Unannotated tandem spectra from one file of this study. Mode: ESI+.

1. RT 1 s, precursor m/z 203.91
strong (>30%): 142.98 158.00 182.80 184.89
medium (5-30%): 86.00 112.88 119.81 131.93 156.94 186.03

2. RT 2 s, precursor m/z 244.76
strong (>30%): 146.94 217.03 226.15 227.00
medium (5-30%): 85.89 111.83 119.94 147.94 181.13 235.82

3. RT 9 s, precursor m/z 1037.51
strong (>30%): 1018.33 1019.39
medium (5-30%): 923.92 973.23 992.49 998.88 1006.47 1008.36 1011.75 1021.71

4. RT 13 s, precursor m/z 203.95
strong (>30%): 85.79 142.85 184.91
medium (5-30%): 73.84 112.84 131.91 157.08 186.13 187.01 194.54

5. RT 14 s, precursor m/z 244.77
strong (>30%): 146.93 226.04 227.05
medium (5-30%): 85.89 111.90 119.90 147.87 180.97 217.04 234.93

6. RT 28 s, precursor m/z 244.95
strong (>30%): 146.91 217.01 226.11 227.02
medium (5-30%): 85.93 119.93 175.93 180.99 227.97 229.96

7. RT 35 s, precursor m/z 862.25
strong (>30%): 813.33 814.43 833.44 843.46 844.45
medium (5-30%): 815.42 831.45 834.47 835.56 845.48

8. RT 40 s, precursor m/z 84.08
strong (>30%): 62.91 71.85 72.42 80.73
medium (5-30%): 54.95 56.91 67.00 71.35 74.87 83.96

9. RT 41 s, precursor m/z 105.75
strong (>30%): 59.77 86.80 87.93

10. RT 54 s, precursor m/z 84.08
strong (>30%): 71.82 80.86
medium (5-30%): 54.80 55.86 62.83 72.34 74.95 80.32

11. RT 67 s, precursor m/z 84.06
strong (>30%): 71.80 80.75
medium (5-30%): 54.76 55.86 62.82 72.69 75.08 81.37 83.90

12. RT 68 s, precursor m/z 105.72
strong (>30%): 59.84 86.78 87.95 92.73 93.86
medium (5-30%): 58.82 83.36 84.21 93.30 94.50

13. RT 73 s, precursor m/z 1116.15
strong (>30%): 1056.41 1082.48 1083.23
medium (5-30%): 862.64 1055.83 1057.66 1093.22 1096.89 1098.09 1098.97

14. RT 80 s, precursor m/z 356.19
strong (>30%): 146.96 266.94 285.01 337.14 338.05 339.15
medium (5-30%): 130.03 250.15 298.13 310.21

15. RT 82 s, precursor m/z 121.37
strong (>30%): 92.88 102.86
medium (5-30%): 58.89 73.94 74.88 88.82 101.84 103.83 104.95 109.88

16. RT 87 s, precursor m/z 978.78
strong (>30%): 904.34 948.47 956.62 959.06 959.84 960.78 961.42 962.08
medium (5-30%): 943.70 947.37

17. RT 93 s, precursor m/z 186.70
strong (>30%): 167.91 168.96
medium (5-30%): 112.88 126.92 129.98 139.87 144.94 158.05
weak (<5%): 140.94

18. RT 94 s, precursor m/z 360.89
strong (>30%): 324.88
medium (5-30%): 162.87 213.92 244.99 270.75 300.73 338.15 342.22 343.15
weak (<5%): 326.00

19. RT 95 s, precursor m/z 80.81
strong (>30%): 60.85 69.88 78.77

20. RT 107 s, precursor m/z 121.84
strong (>30%): 74.86 92.87 102.86 103.84 104.80
medium (5-30%): 73.79 78.83 109.25 109.90 112.42

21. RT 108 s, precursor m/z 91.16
strong (>30%): 61.83 71.82
medium (5-30%): 60.77 72.84 78.80

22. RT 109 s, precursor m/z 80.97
strong (>30%): 69.76 78.81
medium (5-30%): 60.78

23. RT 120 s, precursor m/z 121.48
strong (>30%): 92.93 102.87 109.82
medium (5-30%): 72.82 74.91 78.88 88.96 93.87 104.97 112.61

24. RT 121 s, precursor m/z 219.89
strong (>30%): 89.84 118.89 200.99 201.93
medium (5-30%): 130.00 150.96 161.04 172.98 176.99 202.95

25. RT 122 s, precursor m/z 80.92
strong (>30%): 69.76 78.90
medium (5-30%): 60.91

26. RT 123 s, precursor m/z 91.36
strong (>30%): 72.94 73.87 78.91
medium (5-30%): 61.08 61.91 62.75 71.89 87.92

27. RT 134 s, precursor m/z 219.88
strong (>30%): 89.86 118.95 129.88 200.95 201.96
medium (5-30%): 117.03 150.80 173.04 176.07 210.02

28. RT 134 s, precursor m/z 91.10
strong (>30%): 61.63 71.83
medium (5-30%): 62.76 72.92
weak (<5%): 60.68

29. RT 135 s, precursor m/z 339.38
strong (>30%): 303.25 321.30
medium (5-30%): 212.16 226.21 240.22 254.20 268.26 282.23 304.26 322.25

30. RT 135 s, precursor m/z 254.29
strong (>30%): 219.14 237.12
medium (5-30%): 111.12 113.98 137.17 141.87 148.89 190.42 220.16 238.22

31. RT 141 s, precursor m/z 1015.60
strong (>30%): 996.36 998.40
medium (5-30%): 673.22 836.40 954.62 955.27 994.27 995.74 997.04 997.54

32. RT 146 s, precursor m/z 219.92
strong (>30%): 89.80 200.94 201.96
medium (5-30%): 119.03 172.99 174.08 175.11 176.00 176.93 203.02

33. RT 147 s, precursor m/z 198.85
strong (>30%): 179.98
medium (5-30%): 154.02 162.84 180.94

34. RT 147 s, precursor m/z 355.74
strong (>30%): 147.05 337.05 338.15
medium (5-30%): 130.07 225.98 241.14 250.07 264.64 285.02 310.98

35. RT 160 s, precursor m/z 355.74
strong (>30%): 225.88 284.85 298.24 337.09 338.06
medium (5-30%): 130.12 147.07 208.02 250.18 308.79

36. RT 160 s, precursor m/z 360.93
strong (>30%): 324.89
medium (5-30%): 162.90 213.99 244.97 325.99 343.15
weak (<5%): 341.99

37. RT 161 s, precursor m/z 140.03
strong (>30%): 98.94 111.98
medium (5-30%): 60.00 71.86 84.08 95.09 95.87 121.75

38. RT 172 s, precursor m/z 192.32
strong (>30%): 172.96 173.93 174.86
medium (5-30%): 146.92 149.83 151.89 183.05
weak (<5%): 61.78 124.89 163.15

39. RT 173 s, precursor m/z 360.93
strong (>30%): 324.90
medium (5-30%): 162.86 213.96 245.05 326.06 343.03
weak (<5%): 342.11

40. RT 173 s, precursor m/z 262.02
strong (>30%): 131.90 244.97
medium (5-30%): 85.90 132.94 243.02 243.99

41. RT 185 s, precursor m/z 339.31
strong (>30%): 303.27 321.28
medium (5-30%): 198.12 212.14 226.28 240.19 254.18 268.25 304.32 322.26

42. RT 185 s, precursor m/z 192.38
strong (>30%): 172.94 173.89
medium (5-30%): 174.84 183.01

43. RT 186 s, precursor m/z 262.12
strong (>30%): 131.93 245.04
medium (5-30%): 85.91 132.93 243.00 244.03

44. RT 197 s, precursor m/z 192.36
strong (>30%): 172.97 173.88
medium (5-30%): 124.84 151.80 174.93 183.01

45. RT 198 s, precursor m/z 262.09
strong (>30%): 131.91 245.03
medium (5-30%): 85.90 132.94 243.05 244.01

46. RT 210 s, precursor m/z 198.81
strong (>30%): 179.95
medium (5-30%): 154.03 162.93 180.94

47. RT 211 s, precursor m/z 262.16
strong (>30%): 129.94 234.00 244.18 246.03
medium (5-30%): 103.88 185.98 215.09 216.03 242.96 244.99

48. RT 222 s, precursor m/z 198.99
strong (>30%): 179.98
medium (5-30%): 154.04 162.88 180.97

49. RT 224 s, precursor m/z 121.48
strong (>30%): 101.06 106.37 109.96 112.38
medium (5-30%): 72.84 92.84 99.39 100.33

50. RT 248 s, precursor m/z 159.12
strong (>30%): 90.79 101.86 111.90 112.93 113.91
medium (5-30%): 73.88 102.88 114.87 116.89 140.88

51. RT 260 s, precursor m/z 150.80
strong (>30%): 132.87
medium (5-30%): 103.87 109.78 127.85 130.01 131.89 139.29
weak (<5%): 92.90

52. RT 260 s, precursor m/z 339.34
strong (>30%): 303.33 321.26
medium (5-30%): 212.14 226.19 240.20 254.22 304.31 322.27
weak (<5%): 198.14 268.18

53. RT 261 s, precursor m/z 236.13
strong (>30%): 109.91 117.95 162.01 165.96 207.01 216.99
medium (5-30%): 137.93 166.95 189.96 218.03

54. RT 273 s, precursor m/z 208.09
strong (>30%): 122.79 139.85 189.02 189.86
medium (5-30%): 130.85 180.99 190.82 192.01 198.53 199.66

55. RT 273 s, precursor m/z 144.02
strong (>30%): 96.89
medium (5-30%): 97.89 100.88 101.85 122.40 124.89 125.90 131.28 132.13 134.33

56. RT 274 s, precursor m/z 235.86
strong (>30%): 109.88 117.96 161.95 165.93 207.02 217.05
medium (5-30%): 137.85 166.93 189.95 218.05

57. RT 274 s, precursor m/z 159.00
strong (>30%): 90.77 101.89 111.93 112.93 113.87
medium (5-30%): 73.87 102.96 114.92 116.87 140.94

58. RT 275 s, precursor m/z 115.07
strong (>30%): 69.88 96.81
medium (5-30%): 58.86 73.81 87.00 98.95

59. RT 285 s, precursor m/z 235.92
strong (>30%): 109.91 117.92 161.97 165.93 207.03 217.01
medium (5-30%): 137.87 167.10 189.99 218.04

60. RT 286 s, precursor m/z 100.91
strong (>30%): 82.81 83.91
medium (5-30%): 54.84 55.77 59.03 68.97 71.96 72.98 81.96 89.26

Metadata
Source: Streptomyces roseosporus
Mass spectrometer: LTQ FT
Method: nanoDESI-MS, LTQ FT
Extract: polar
Medium: agar medium
Material: colony on agar
Treatment: untreated control
Time: day 3
Title: Streptomyces roseosporus vs. bacterial signaling metabolite
